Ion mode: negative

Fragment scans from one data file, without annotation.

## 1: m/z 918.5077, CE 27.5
71.012, 999
87.007, 913
171.101, 832
147.044, 590
209.117, 538
78.958, 470
397.134, 459
211.133, 379
293.212, 377
307.192, 375
197.117, 307
313.035, 281
821.378, 247
546.618, 245

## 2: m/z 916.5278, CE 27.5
277.217, 999
169.123, 784
397.134, 566
71.013, 302
89.023, 230
171.101, 228
379.125, 225
871.471, 204
101.023, 197
113.023, 163
889.481, 139
87.007, 128
567.267, 126
125.023, 94

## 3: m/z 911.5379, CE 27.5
277.217, 999
341.109, 700
89.023, 483
71.013, 470
323.099, 330
309.207, 263
601.323, 243
101.023, 239
179.055, 223
113.023, 221
119.034, 188
209.118, 186
291.197, 163
87.008, 140

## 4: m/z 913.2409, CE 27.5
333.098, 999
227.107, 264
201.091, 259
245.118, 232
289.108, 221
173.060, 213
215.071, 136
147.044, 128
172.052, 127
204.079, 126
187.076, 124
216.079, 98
201.055, 85
334.101, 83

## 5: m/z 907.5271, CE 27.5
907.528, 999
283.265, 547
225.113, 422
207.103, 278
71.012, 215
101.023, 150
181.123, 150
99.007, 120
889.519, 103
163.112, 100
397.136, 95
243.124, 92
89.023, 83
199.133, 82

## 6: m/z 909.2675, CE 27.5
345.098, 999
465.141, 853
443.120, 415
375.108, 365
190.027, 254
191.034, 252
162.032, 177
163.039, 172
327.087, 161
151.039, 150
221.045, 138
123.044, 136
193.050, 135
220.037, 133

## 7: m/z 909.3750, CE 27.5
147.044, 999
211.133, 215
218.021, 185
148.052, 184
119.049, 174
909.376, 171
191.034, 168
91.054, 163
71.013, 161
149.060, 161
121.029, 152
105.033, 139
87.008, 127
137.023, 125

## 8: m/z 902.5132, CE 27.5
209.118, 999
277.217, 890
201.112, 874
397.135, 669
71.013, 487
171.102, 361
89.023, 305
101.023, 297
225.113, 214
113.023, 186
379.123, 169
278.221, 167
415.146, 163
207.101, 149

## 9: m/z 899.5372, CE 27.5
293.212, 999
327.218, 647
277.218, 354
253.093, 325
71.013, 323
101.023, 301
171.102, 275
397.135, 267
89.023, 266
241.108, 240
80.964, 227
209.118, 223
211.134, 222
85.028, 214

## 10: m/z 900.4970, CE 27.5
277.217, 999
171.102, 665
397.134, 482
71.013, 415
225.113, 349
89.023, 294
116.928, 235
101.023, 224
379.125, 180
278.221, 159
80.964, 157
113.023, 150
199.133, 147
62.984, 139

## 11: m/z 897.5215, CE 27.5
309.207, 999
291.197, 446
253.093, 199
209.118, 172
197.118, 157
277.218, 127
310.212, 101
71.012, 99
211.134, 88
545.297, 84
221.118, 72
171.102, 59
87.008, 57
97.028, 56

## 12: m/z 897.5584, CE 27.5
341.233, 999
277.217, 808
88.987, 218
253.093, 200
225.149, 185
193.123, 112
89.023, 87
235.082, 86
171.102, 79
97.065, 68
601.448, 68
243.159, 59
101.023, 54
211.134, 53
